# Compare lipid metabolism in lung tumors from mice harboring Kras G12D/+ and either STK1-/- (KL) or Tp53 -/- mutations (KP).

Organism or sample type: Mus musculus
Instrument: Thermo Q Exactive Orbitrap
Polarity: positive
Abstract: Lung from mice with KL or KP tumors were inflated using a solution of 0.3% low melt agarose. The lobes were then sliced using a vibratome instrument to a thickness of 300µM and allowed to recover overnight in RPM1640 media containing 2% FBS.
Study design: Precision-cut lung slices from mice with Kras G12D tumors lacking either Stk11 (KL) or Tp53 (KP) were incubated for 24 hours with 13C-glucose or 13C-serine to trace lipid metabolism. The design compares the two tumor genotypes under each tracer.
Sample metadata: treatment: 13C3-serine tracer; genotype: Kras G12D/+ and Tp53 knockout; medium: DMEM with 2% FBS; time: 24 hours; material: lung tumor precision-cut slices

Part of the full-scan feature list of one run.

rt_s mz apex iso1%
862 652.587 7.2e5 -
863 846.686 1.9e6 -
863 829.652 1.9e6 44
863 1174.055 1.1e6 53
863 635.501 9.7e5 -
863 753.428 3.3e6 48
863 888.802 1.5e6 -
863 593.491 9.6e5 47
864 1132.044 1.1e6 68
865 1225.139 2.1e6 78
865 1030.806 1.0e6 67
865 628.552 2.6e6 -
865 845.663 1.1e6 -
865 977.757 9.8e5 -
865 892.815 9.2e5 -
865 1533.393 8.7e5 61
865 775.637 6.7e5 -
866 596.561 4.0e6 -
866 606.619 9.3e5 -
866 876.648 4.4e6 57
866 868.732 1.7e6 37
866 1022.818 1.5e6 -
866 601.519 1.1e6 40
866 866.662 8.0e5 61
867 808.703 2.6e6 55
867 631.567 1.7e6 -
867 886.774 1.5e6 -
867 1532.391 1.2e6 -
867 1530.384 7.8e5 66
867 879.705 7.4e5 -
867 837.548 7.4e5 -
867 826.713 7.4e6 60
867 848.696 2.0e6 55
867 597.565 1.8e6 -
867 978.761 6.8e5 -
868 941.743 9.5e5 -
868 878.701 1.2e6 -
868 822.674 8.1e5 56
868 1049.899 6.7e5 -
869 996.802 3.0e6 -
869 653.550 1.8e6 -
869 659.644 9.4e5 -
869 675.532 6.8e5 -
870 670.577 6.2e6 46
870 1023.821 1.3e6 -
870 958.822 1.2e6 71
870 958.878 8.7e5 -
870 712.600 7.3e5 -
870 740.523 6.9e5 -
870 696.627 4.0e6 48
870 646.612 1.4e6 -
870 891.812 1.1e6 -
870 654.553 7.8e5 -
871 918.695 7.9e6 53
871 839.698 6.0e6 -
871 645.543 2.9e6 44
871 691.607 2.4e6 29
871 997.805 2.2e6 -
871 608.625 9.7e5 -
871 847.294 1.3e6 -
872 623.561 1.7e6 32
872 647.615 1.0e6 -
872 854.700 7.8e5 -
873 690.603 6.2e6 -
873 846.293 2.0e6 -
873 848.291 1.1e6 52
873 673.577 1.0e6 -
873 674.580 7.6e5 -
873 695.559 7.4e5 -
873 565.547 8.7e5 -
873 690.637 8.0e5 -
874 632.635 4.8e6 55
874 874.631 1.3e6 52
874 871.743 8.6e5 -
874 933.780 7.7e5 -
874 982.823 7.4e5 77
875 670.662 2.6e6 22
875 716.620 1.1e6 64
875 1007.884 7.1e5 -
875 584.562 6.6e5 -
876 648.594 6.6e6 38
876 828.648 5.9e6 57
876 844.735 5.8e6 61
876 672.627 3.7e6 64
876 603.534 3.0e6 -
876 873.751 2.1e6 47
876 944.710 2.1e6 66
876 634.640 1.5e6 -
876 933.841 1.5e6 -
876 654.567 1.3e6 -
876 940.863 7.9e5 -
876 879.668 6.8e5 -
877 981.850 2.1e6 -
877 851.698 2.0e6 69
877 862.735 1.9e6 38
877 897.732 1.7e6 -
877 870.739 1.5e6 -
877 911.747 1.2e6 -
877 936.789 9.1e5 -
877 649.520 8.4e5 -
877 937.855 8.3e5 -
877 866.810 7.8e5 -
877 523.509 7.3e5 -
877 1534.408 7.2e5 79
877 858.782 7.8e6 -
877 728.583 1.2e6 63
877 901.746 1.0e6 -
877 855.669 7.2e5 -
878 651.533 1.2e6 43
878 658.611 2.5e6 -
878 982.853 1.0e6 -
878 613.556 7.2e5 -
879 720.666 5.5e6 -
879 694.671 2.5e6 65
879 859.786 1.9e6 -
879 934.845 7.4e5 -
879 629.551 4.7e6 45
879 855.731 1.6e6 -
879 677.548 9.7e5 -
880 659.614 1.3e6 65
880 916.677 1.0e6 64
880 916.824 8.0e5 -
880 912.750 7.1e5 -
880 947.748 6.8e5 -
880 882.761 4.3e6 -
880 861.731 2.9e6 -
880 655.567 2.8e6 45
880 561.561 1.3e6 -
880 918.828 1.2e6 -
880 578.587 9.2e5 -
881 903.742 5.9e6 -
881 990.755 4.0e6 74
881 931.773 2.7e6 -
881 722.673 1.2e6 -
881 1009.891 8.4e5 73
881 632.625 7.8e5 -
881 593.551 7.1e5 -
881 941.867 8.7e5 67
882 935.788 1.7e6 -
882 939.860 1.2e6 -
882 754.692 9.7e5 58
882 622.577 9.7e5 -
882 562.564 7.4e5 -
882 916.739 4.5e6 60
882 919.717 1.5e6 -
883 644.634 5.5e6 52
883 883.763 1.7e6 -
883 932.777 1.7e6 -
883 925.745 1.2e6 -
883 892.678 7.5e5 57
883 935.848 7.5e5 70
883 920.711 6.9e6 60
883 721.669 3.2e6 -
883 941.829 9.4e5 -
883 833.683 7.3e5 -
884 662.645 6.4e6 49
884 1414.977 2.1e6 85
884 884.807 1.3e6 -
884 938.855 1.1e6 -
884 786.637 9.1e5 70
885 832.680 1.1e6 -
885 920.754 9.4e5 59
885 1006.881 9.1e5 -
885 816.649 7.0e5 70
885 666.604 3.3e6 52
885 934.784 3.1e6 -
885 1397.950 1.9e6 82
885 707.542 1.2e6 -
885 918.745 1.2e6 -
885 1419.931 1.1e6 -
885 956.866 8.0e5 70
885 547.472 7.8e5 -
885 981.789 6.8e5 -
886 955.835 7.2e6 -
886 904.745 3.3e6 -
886 861.774 3.0e6 35
886 958.851 7.3e5 -
886 704.582 1.1e6 58
887 884.768 6.7e6 56
887 955.773 2.3e6 68
887 782.570 1.9e6 -
887 1420.934 8.5e5 -
887 854.724 7.5e5 -
887 828.730 6.9e5 -
888 881.758 7.0e6 -
888 896.713 6.9e6 57
888 827.710 4.7e6 60
888 631.567 4.0e6 44
888 1001.837 3.8e6 -
888 924.742 2.4e6 -
888 1004.847 1.9e6 68
888 580.529 1.7e6 -
888 958.783 1.6e6 -
888 852.745 1.3e6 63
888 1488.992 6.8e5 76
888 860.771 5.3e6 -
888 917.827 2.0e6 -
888 1501.410 2.0e6 85
888 1498.411 1.6e6 128
888 523.472 9.2e5 -
